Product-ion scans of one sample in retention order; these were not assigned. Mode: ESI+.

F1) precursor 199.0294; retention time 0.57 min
125.003 100
158.003 61
106.992 57
176.013 34
97.008 16
78.998 6
148.018 2
130.008 1

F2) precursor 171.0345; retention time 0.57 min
148.018 100
97.008 63
130.008 54
120.024 40
130.017 30
78.998 14
88.953 13
102.022 6
112.006 4
102.013 4
106.963 2
107.001 2
84.012 2
88.991 2
138.043 1

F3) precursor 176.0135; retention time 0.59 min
125.002 100
106.992 48
158.002 28
97.008 21
176.013 16
78.997 6
148.018 4
130.008 2
166.029 2
120.024 1

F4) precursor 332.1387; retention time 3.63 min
177.068 100
287.081 97
201.123 11
97.005 9
173.128 9
233.149 8
128.107 5
81.070 4
99.081 4
135.020 3
86.097 3
132.102 2
219.101 2
111.021 2
268.097 2
95.050 1
120.081 1
137.060 1
79.055 1
111.044 1
99.044 1
229.162 1

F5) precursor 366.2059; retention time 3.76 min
191.085 100
303.137 40
114.055 25
149.074 9
120.048 9
103.022 5
159.059 4
174.058 3
132.048 2
184.097 2
102.038 2
201.070 1
78.038 1
175.053 1
131.063 1
221.128 1
99.056 1

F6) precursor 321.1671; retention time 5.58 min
321.167 100
303.157 2
81.034 2
260.201 2
303.123 1
197.042 1
279.121 1
121.065 1
285.113 1
228.913 1
107.050 1
117.070 1
91.055 1
191.071 1
79.055 1
129.055 1
133.065 1
159.081 1
129.070 1
200.919 1
274.920 1
136.863 1

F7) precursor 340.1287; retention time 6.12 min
317.113 100
340.128 24
335.123 17
302.090 3
299.103 2

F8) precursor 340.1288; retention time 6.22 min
317.113 100
340.129 27
335.123 19
99.044 3
302.089 3
299.102 2

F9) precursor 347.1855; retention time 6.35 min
109.065 100
81.071 90
347.183 64
79.055 27
107.050 21
329.173 20
311.164 19
121.065 19
147.080 16
167.071 16
91.055 16
105.070 15
161.096 14
123.081 13
95.050 13
93.070 13
113.060 12
87.044 12
129.070 12
293.153 11
173.097 11
107.086 11

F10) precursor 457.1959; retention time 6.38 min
421.220 100
457.198 40
349.162 11
363.178 6
403.211 5
419.206 4
123.042 2
291.157 1

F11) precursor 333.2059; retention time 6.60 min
315.194 100
297.186 77
119.086 74
81.071 74
105.070 72
93.070 70
109.065 68
84.081 68
91.055 68
97.065 67
131.086 66
185.132 61
117.070 55
79.055 54
145.102 54
171.117 46
173.133 45
133.102 45
95.050 43
157.101 43
87.045 38
143.086 37

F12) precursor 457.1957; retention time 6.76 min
421.220 100
457.198 62
349.162 19
363.179 8
403.211 5
419.208 3
123.043 2
153.053 2
89.061 1
137.059 1

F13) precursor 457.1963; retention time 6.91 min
421.220 100
457.196 52
349.162 17
403.209 7
363.177 6
419.204 4
309.131 2
123.043 2
195.100 1
323.148 1
197.080 1
181.085 1

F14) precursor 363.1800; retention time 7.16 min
363.179 100
149.060 71
177.055 71
167.071 44
107.049 41
87.045 41
121.065 38
123.044 34
135.080 30
109.065 28
135.044 26
345.169 25
93.070 23
191.070 20
107.086 18
163.075 17
91.055 17
79.055 17
105.070 16
115.039 15
147.081 15
97.065 15

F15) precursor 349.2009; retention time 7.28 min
93.070 100
349.199 93
167.071 75
79.055 61
121.065 53
331.189 47
107.049 41
313.181 33
149.060 32
121.101 32
105.070 31
107.086 31
91.055 31
109.065 30
81.070 29
131.086 29
149.096 29
125.060 26
133.101 26
201.127 25
135.081 23
147.081 22

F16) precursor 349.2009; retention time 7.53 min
349.199 100
173.117 82
174.121 82
91.055 73
109.065 70
313.179 68
93.070 59
133.101 57
105.070 57
278.220 55
131.086 54
81.071 54
117.070 45
119.086 41
121.065 40
149.096 39
79.055 39
95.086 39
97.065 38
109.102 37
107.086 36
129.070 36

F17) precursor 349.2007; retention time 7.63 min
349.199 100
109.065 78
81.070 66
93.070 40
105.070 39
331.189 37
313.180 36
174.120 36
121.065 34
99.044 34
173.118 33
91.055 33
79.055 32
117.070 29
129.070 29
109.101 29
131.086 29
151.112 28
95.050 25
97.065 24
133.101 24
135.081 23

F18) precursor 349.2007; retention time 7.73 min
349.199 100
313.179 38
93.070 32
331.190 30
99.045 29
91.055 25
135.081 25
109.065 24
81.071 24
131.086 23
105.070 23
119.086 23
147.081 22
79.055 21
143.086 21
117.070 20
145.101 20
133.101 20
121.065 18
149.096 18
95.086 18
97.065 17

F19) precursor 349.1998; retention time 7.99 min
349.199 100
109.065 16
93.071 12
313.179 12
81.071 11
131.086 11
331.190 11
95.086 10
79.055 10
119.086 10
91.055 10
117.070 9
133.102 9
105.070 9
295.169 8
129.070 8
135.080 8
157.102 8
155.086 7
145.102 7
107.086 7
161.096 7

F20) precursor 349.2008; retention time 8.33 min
349.199 100
81.070 48
109.065 44
93.070 44
313.179 36
91.055 36
79.055 30
119.086 27
331.189 25
95.086 23
107.049 21
135.081 21
167.069 20
145.101 20
129.070 20
131.086 19
107.086 19
295.169 19
183.117 19
147.081 18
149.096 18
87.045 18

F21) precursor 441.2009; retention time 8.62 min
405.225 100
441.202 31
239.089 13
403.210 7
123.042 3
283.116 2
153.052 2
369.166 2
137.058 1
275.163 1

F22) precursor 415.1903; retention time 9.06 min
351.148 100
369.159 73
307.158 42
295.085 33
313.096 31
374.164 17
239.023 16
321.137 14
257.033 13
291.127 13
339.148 12
325.169 9
199.073 6
243.099 5
333.136 5
289.148 5
143.010 5
392.175 5
293.106 4
297.146 4
277.074 3
221.012 3

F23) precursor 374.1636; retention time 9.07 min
351.148 100
307.158 77
369.159 76
295.085 49
313.096 45
291.127 35
239.022 32
257.033 28
321.137 24
339.148 22
325.169 13
374.160 12
333.065 10
293.105 10
333.172 8
309.137 8
289.146 8
351.076 8
330.173 6
277.074 5
268.039 5
275.094 5

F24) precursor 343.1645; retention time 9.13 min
307.188 100
343.165 39
221.115 16
209.115 4
240.232 4
289.177 3
235.130 3
195.098 2
81.070 2
325.143 2
95.016 1
95.049 1
149.059 1
83.049 1
123.042 1
109.064 1
123.080 1
107.085 1
135.080 1
95.085 1

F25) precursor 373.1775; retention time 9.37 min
287.161 100
284.267 94
283.263 20
287.126 16
355.187 13
123.042 6
335.183 6
95.086 5
123.081 5
269.115 5
133.034 5
79.055 5
101.060 5
83.086 5
81.070 5
107.086 5
315.074 5
109.026 4
97.065 4
194.821 4
309.136 4
145.066 4

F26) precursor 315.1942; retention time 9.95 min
149.060 100
315.193 66
105.034 18
297.184 4
131.086 4
149.096 4
143.086 3
95.086 3
105.070 3
93.070 3
129.070 3
91.055 3
81.070 3
117.070 3
145.101 3
121.101 2
107.086 2
109.065 2
119.086 2
171.117 2
169.101 2
79.055 2

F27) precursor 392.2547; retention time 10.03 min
308.197 100
374.244 83
392.253 58
207.113 25
224.139 17
149.023 15
150.027 9
310.177 8
290.186 5
97.065 5
99.045 4
113.060 3
195.102 3
292.167 3
123.081 2
81.070 2
102.092 2
107.086 2
101.060 2
109.065 2
309.174 2
87.045 2

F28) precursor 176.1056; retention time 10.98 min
135.079 100
134.071 44
176.106 43
94.053 12
82.053 8
153.090 6
95.061 4
108.069 4
93.045 4
136.074 3
109.040 2
161.082 2
120.056 1
96.045 1
149.082 1
126.043 1

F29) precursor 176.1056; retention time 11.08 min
135.079 100
176.106 46
134.071 45
94.053 12
82.053 9
153.090 5
108.069 5
95.061 5
93.045 4
109.040 3
136.074 2
161.082 2
120.056 2
96.045 1
149.082 1
136.087 1

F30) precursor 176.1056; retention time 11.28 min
135.079 100
176.106 47
134.071 43
94.053 12
82.053 8
153.090 6
108.068 5
95.061 4
93.045 4
109.040 2
136.074 2
161.082 2
120.056 2
96.045 1
136.086 1
149.082 1
126.042 1

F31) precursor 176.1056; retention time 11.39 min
135.079 100
176.106 46
134.071 43
94.053 11
82.053 8
153.089 5
108.068 5
95.061 4
93.045 4
109.040 2
136.074 2
161.082 2
120.056 2
96.045 1
136.087 1

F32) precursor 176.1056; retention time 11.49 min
135.079 100
176.106 45
134.071 44
94.053 12
82.053 8
153.090 6
108.069 4
95.061 4
93.045 4
109.040 2
136.074 2
161.082 2
120.056 2
96.045 1
136.087 1
149.082 1

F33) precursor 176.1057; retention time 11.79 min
135.079 100
176.106 46
134.071 42
94.053 11
82.053 8
153.089 6
108.068 5
95.061 4
93.045 4
109.040 2
136.074 2
161.082 2
120.056 1
96.045 1
136.087 1
149.082 1
126.042 1

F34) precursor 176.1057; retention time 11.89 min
135.079 100
176.106 47
134.071 42
94.053 11
82.053 9
153.089 5
95.061 4
108.068 4
93.045 4
109.040 2
136.074 2
161.082 2
120.056 2
96.045 1
149.082 1
136.086 1
126.042 1

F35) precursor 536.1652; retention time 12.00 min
299.061 100
167.055 28
344.976 15
149.045 14
415.036 12
281.050 12
91.058 11
359.028 9
239.095 8
283.030 6
225.043 5
503.107 5
223.063 4
221.084 3
322.077 2
190.071 2
114.074 1
367.992 1
266.999 1

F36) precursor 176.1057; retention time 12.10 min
135.079 100
176.106 45
134.071 45
94.053 12
82.053 8
153.089 5
108.068 5
93.045 4
95.061 4
109.040 3
136.074 2
161.082 2
120.056 1
96.045 1
126.042 1
136.086 1

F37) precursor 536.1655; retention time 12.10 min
299.062 100
167.056 26
344.976 15
415.037 14
149.045 12
281.051 11
91.058 10
239.095 10
359.029 9
489.805 9
336.803 8
318.792 7
471.798 7
283.030 7
363.790 7
381.800 6
225.043 5
223.063 4
503.107 4
97.065 4
426.799 4
408.786 4

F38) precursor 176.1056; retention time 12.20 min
135.079 100
176.106 45
134.071 44
94.053 12
82.053 8
153.090 6
108.068 5
93.045 4
95.061 4
109.040 3
161.082 2
136.074 2
120.056 2
96.045 1
136.087 1
149.082 1

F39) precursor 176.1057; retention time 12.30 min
135.079 100
134.071 45
176.106 45
94.053 12
82.053 8
153.090 6
108.069 5
93.045 4
95.061 4
109.040 3
136.074 2
161.082 2
120.056 2
96.045 1
136.087 1
149.082 1
126.042 1

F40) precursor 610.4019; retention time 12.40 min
537.313 100
327.078 36
467.235 31
397.156 29
310.310 25
282.279 23
355.069 15
565.568 12
281.295 9
91.058 8
299.062 8
309.326 7
239.095 7
327.337 6
285.009 6
109.102 6
299.306 5
81.071 4
538.316 3
221.085 3
593.374 3
121.101 3

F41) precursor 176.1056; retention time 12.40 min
135.079 100
134.071 47
176.106 43
94.053 13
82.053 8
153.090 5
108.068 5
95.061 4
93.045 4
109.040 3
161.082 2
120.056 2
136.074 2
96.045 2
136.087 1
126.042 1

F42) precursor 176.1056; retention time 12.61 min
135.079 100
176.106 45
134.071 44
94.053 12
82.053 8
153.089 5
95.061 4
108.068 4
93.045 4
109.040 3
161.082 2
136.074 2
120.056 2
96.045 1
136.087 1

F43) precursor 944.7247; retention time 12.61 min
537.313 100
467.235 46
607.391 39
397.156 36
327.078 34
251.046 3

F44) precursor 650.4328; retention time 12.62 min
537.313 100
467.234 44
607.391 39
327.078 38
397.156 36
539.318 4
251.046 3
538.316 2
609.397 2
469.240 1
398.159 1

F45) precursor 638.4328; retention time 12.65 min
537.313 100
607.391 48
467.235 39
327.078 37
397.156 34
251.047 3

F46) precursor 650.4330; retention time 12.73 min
537.313 100
467.235 40
607.392 39
327.078 34
397.157 33
539.322 4
85.077 3
133.086 3
609.396 3
239.150 2
89.060 2
251.047 2
538.318 2
328.081 2
468.235 2
97.065 2
398.159 2
123.081 2
95.086 1
469.240 1
111.081 1

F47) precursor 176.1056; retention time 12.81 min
135.079 100
176.106 45
134.071 43
94.053 11
82.053 8
153.090 6
108.068 5
95.061 4
93.045 4
109.040 3
136.074 2
161.082 2
120.056 1
96.045 1
149.082 1
136.086 1

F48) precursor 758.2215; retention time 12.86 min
299.062 100
359.028 40
167.056 35
91.058 31
239.095 25
225.043 17
344.976 15
355.070 15
149.045 13
415.037 12
429.089 12
281.051 10
285.010 9
221.084 8
503.108 7
283.030 7
114.074 5
342.997 4
341.017 3
324.988 3
227.023 2
322.078 2

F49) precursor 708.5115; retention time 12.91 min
495.266 100
607.391 57
439.203 55
551.329 53
663.454 45
383.141 28
327.078 11
497.272 5
496.270 4
609.398 4
665.460 3
553.336 3
440.207 2
441.209 2
552.332 2
608.397 1
384.143 1

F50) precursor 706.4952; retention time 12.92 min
495.266 100
607.391 54
439.203 54
551.329 52
663.454 37
383.141 29
327.078 12
496.269 1
497.271 1
609.395 1

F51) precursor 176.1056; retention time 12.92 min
135.079 100
176.106 48
134.071 42
94.053 11
82.053 8
153.090 6
108.068 4
95.061 4
93.045 4
109.040 3
161.082 2
136.074 2
120.056 2
96.045 1
149.082 1
136.086 1
126.042 1

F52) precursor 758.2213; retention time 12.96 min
299.062 100
359.029 37
167.056 32
91.058 27
239.095 23
225.043 19
344.976 15
149.045 15
415.037 14
355.070 13
281.051 11
429.088 11
285.010 10
221.084 8
503.108 7
283.031 4
342.997 3
341.017 3
227.022 3
114.073 3
295.102 2
227.127 2

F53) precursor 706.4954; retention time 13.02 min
495.266 100
607.391 58
551.328 54
439.203 53
663.454 40
383.141 28
327.078 13
497.273 2
609.395 2
496.269 2
440.206 1
553.334 1

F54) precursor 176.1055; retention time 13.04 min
135.079 100
176.106 47
134.071 42
94.053 11
82.053 8
153.089 6
108.068 5
95.061 4
93.045 4
109.040 3
136.074 2
161.082 2
120.056 2
96.045 1
149.082 1
136.086 1

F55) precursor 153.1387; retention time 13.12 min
89.002 100
112.018 69
153.138 45
117.960 33
101.011 24
135.970 20
98.008 17
79.997 12
140.975 12
100.015 11
88.005 7
118.967 5
92.006 4
111.969 4
115.964 3
111.020 3
91.010 2
133.975 2
141.984 1
129.979 1
118.960 1
97.010 1

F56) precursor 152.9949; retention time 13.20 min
89.002 100
111.969 72
112.018 42
98.008 30
117.960 26
129.979 26
100.015 17
135.970 15
101.012 14
88.005 12
88.953 12
140.976 10
79.997 7
152.995 6
118.968 4
115.964 4
97.010 4
111.021 3
133.975 3
92.006 3
110.017 2
130.016 2

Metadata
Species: Pseudo-nitzschia antarctica
MS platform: Q Exactive
Study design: Non-targeted metabolomics of cell extracts from several Pseudo-nitzschia diatom species, compared with standards of domoic acid related compounds. The design compares species, with one extract per species.
Method: Q Exactive, positive mode, top5 DDA
Material: cell extract
Extract: 20% methanol
Project: Pseudonitzschia Cell Extracts 191228
MassIVE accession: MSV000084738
